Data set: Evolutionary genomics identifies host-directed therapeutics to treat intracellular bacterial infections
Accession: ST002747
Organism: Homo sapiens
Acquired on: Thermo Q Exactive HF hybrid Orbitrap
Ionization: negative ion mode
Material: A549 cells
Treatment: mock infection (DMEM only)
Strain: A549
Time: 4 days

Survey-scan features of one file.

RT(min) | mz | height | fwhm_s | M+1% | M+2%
4.98 | 874.5038 | 2.0e5 | 3 | - | -
4.99 | 759.5329 | 4.4e5 | 5 | - | -
4.99 | 744.4974 | 4.1e5 | 3 | 64 | -
4.99 | 738.5026 | 3.3e5 | 7 | - | -
4.99 | 694.5046 | 3.2e5 | 4 | - | -
4.99 | 508.3760 | 2.7e5 | 12 | - | -
4.99 | 797.5434 | 8.0e5 | 9 | - | -
4.99 | 494.3612 | 2.1e5 | 7 | - | -
4.99 | 925.5836 | 1.8e5 | 2 | - | -
5.00 | 327.2329 | 2.8e5 | 16 | - | -
5.00 | 772.5504 | 2.3e5 | 3 | - | -
5.00 | 732.4840 | 2.3e5 | 11 | - | -
5.00 | 724.4946 | 2.2e5 | 3 | - | -
5.00 | 828.5680 | 2.2e5 | 4 | - | -
5.01 | 858.3725 | 2.9e5 | 3 | - | -
5.02 | 1489.0966 | 7.5e5 | 4 | 101 | 71
5.02 | 851.5829 | 5.8e5 | 5 | - | -
5.02 | 897.5857 | 2.1e5 | 3 | - | -
5.02 | 798.5297 | 9.6e5 | 4 | - | -
5.02 | 1463.0816 | 4.1e5 | 5 | - | -
5.02 | 868.4934 | 3.0e5 | 4 | - | -
5.02 | 843.5862 | 2.9e5 | 7 | - | -
5.02 | 1504.1170 | 2.2e5 | 4 | - | -
5.02 | 853.5865 | 2.0e5 | 4 | - | -
5.02 | 329.2486 | 2.0e5 | 3 | - | -
5.03 | 1448.1253 | 3.8e5 | 4 | - | -
5.03 | 735.5385 | 3.4e5 | 8 | - | -
5.03 | 1518.1297 | 3.2e5 | 5 | - | -
5.03 | 233.1543 | 2.0e5 | 15 | - | -
5.04 | 1434.1063 | 2.8e5 | 3 | 137 | -
5.04 | 762.6669 | 2.4e5 | 3 | - | -
5.04 | 658.4008 | 2.0e5 | 3 | - | -
5.05 | 644.4671 | 2.6e5 | 6 | - | -
5.05 | 1505.1251 | 2.5e5 | 4 | - | -
5.05 | 810.5715 | 2.2e5 | 3 | - | -
5.05 | 665.5366 | 2.1e5 | 8 | - | -
5.05 | 694.4832 | 9.0e5 | 3 | 43 | -
5.05 | 1447.1184 | 6.1e5 | 3 | - | -
5.05 | 437.2908 | 3.3e5 | 15 | - | -
5.06 | 618.2881 | 6.2e5 | 3 | - | -
5.06 | 829.5723 | 3.9e5 | 6 | - | -
5.06 | 764.5145 | 3.7e5 | 3 | - | -
5.06 | 1503.1086 | 2.5e5 | 5 | - | -
5.06 | 761.9529 | 2.3e5 | 2 | - | -
5.08 | 1564.1176 | 5.5e5 | 2 | - | -
5.08 | 1590.1322 | 5.0e5 | 4 | 125 | 61
5.08 | 911.6203 | 2.6e5 | 3 | - | -
5.08 | 1566.1220 | 2.3e5 | 5 | - | -
5.10 | 774.5667 | 5.2e5 | 3 | - | -
5.10 | 1467.1141 | 5.4e5 | 2 | - | -
5.17 | 699.4988 | 1.5e6 | 2 | - | -
5.21 | 365.3419 | 4.4e5 | 3 | - | -
5.22 | 297.2433 | 3.5e5 | 2 | - | -
5.24 | 888.4882 | 1.6e6 | 3 | - | -
5.24 | 401.2909 | 3.5e5 | 7 | - | -
5.24 | 888.6504 | 1.1e6 | 5 | - | -
5.24 | 823.5621 | 6.5e5 | 3 | - | -
5.25 | 227.2013 | 4.3e5 | 36 | - | -
5.26 | 551.4800 | 1.2e6 | 4 | 51 | -
5.26 | 508.4735 | 1.1e6 | 3 | - | -
5.26 | 888.1004 | 8.2e5 | 3 | - | -
5.27 | 682.2834 | 1.4e6 | 2 | - | -
5.28 | 571.4700 | 1.2e6 | 4 | - | -
5.28 | 307.2643 | 4.7e5 | 16 | - | -
5.28 | 544.4508 | 3.5e5 | 2 | - | -
5.28 | 674.4849 | 3.2e5 | 6 | - | -
5.29 | 819.5875 | 1.3e6 | 10 | - | -
5.29 | 1525.1138 | 4.0e5 | 4 | - | -
5.30 | 1551.1316 | 5.5e5 | 5 | - | -
5.30 | 746.5817 | 5.2e5 | 3 | - | -
5.30 | 772.5516 | 1.6e6 | 4 | - | -
5.30 | 1534.1068 | 1.5e6 | 6 | 86 | -
5.30 | 830.3408 | 1.2e6 | 4 | - | -
5.30 | 836.5454 | 9.4e5 | 4 | - | -
5.30 | 837.5498 | 9.2e5 | 4 | - | -
5.30 | 796.5518 | 6.3e5 | 4 | - | -
5.30 | 862.5581 | 5.6e5 | 4 | - | -
5.30 | 297.1527 | 3.9e5 | 5 | - | -
5.30 | 793.5345 | 3.7e5 | 4 | - | -
5.30 | 726.5107 | 3.7e5 | 4 | - | -
5.31 | 662.4776 | 1.3e6 | 4 | 33 | -
5.31 | 824.5462 | 8.8e5 | 4 | 53 | -
5.31 | 939.5987 | 5.6e5 | 4 | - | -
5.31 | 743.5437 | 5.0e5 | 9 | - | -
5.31 | 718.5307 | 3.8e5 | 4 | - | -
5.31 | 1537.1181 | 3.7e5 | 4 | - | -
5.31 | 794.5375 | 3.6e5 | 3 | - | -
5.32 | 1508.0911 | 1.6e6 | 4 | 87 | 50
5.32 | 610.3015 | 2.9e5 | 4 | - | -
5.33 | 698.5572 | 7.9e5 | 4 | - | -
5.33 | 670.4830 | 6.7e5 | 5 | 42 | -
5.33 | 794.3735 | 4.2e5 | 5 | - | -
5.33 | 797.5543 | 3.6e5 | 3 | - | -
5.33 | 744.5655 | 1.5e6 | 4 | 48 | -
5.33 | 912.5203 | 3.7e5 | 3 | - | -
5.33 | 750.5094 | 2.6e5 | 2 | - | -
5.34 | 1536.1135 | 6.3e5 | 5 | - | -
5.34 | 764.5475 | 5.5e5 | 4 | - | -
5.35 | 848.5818 | 6.3e5 | 6 | 75 | -
5.35 | 648.4831 | 3.9e5 | 3 | - | -
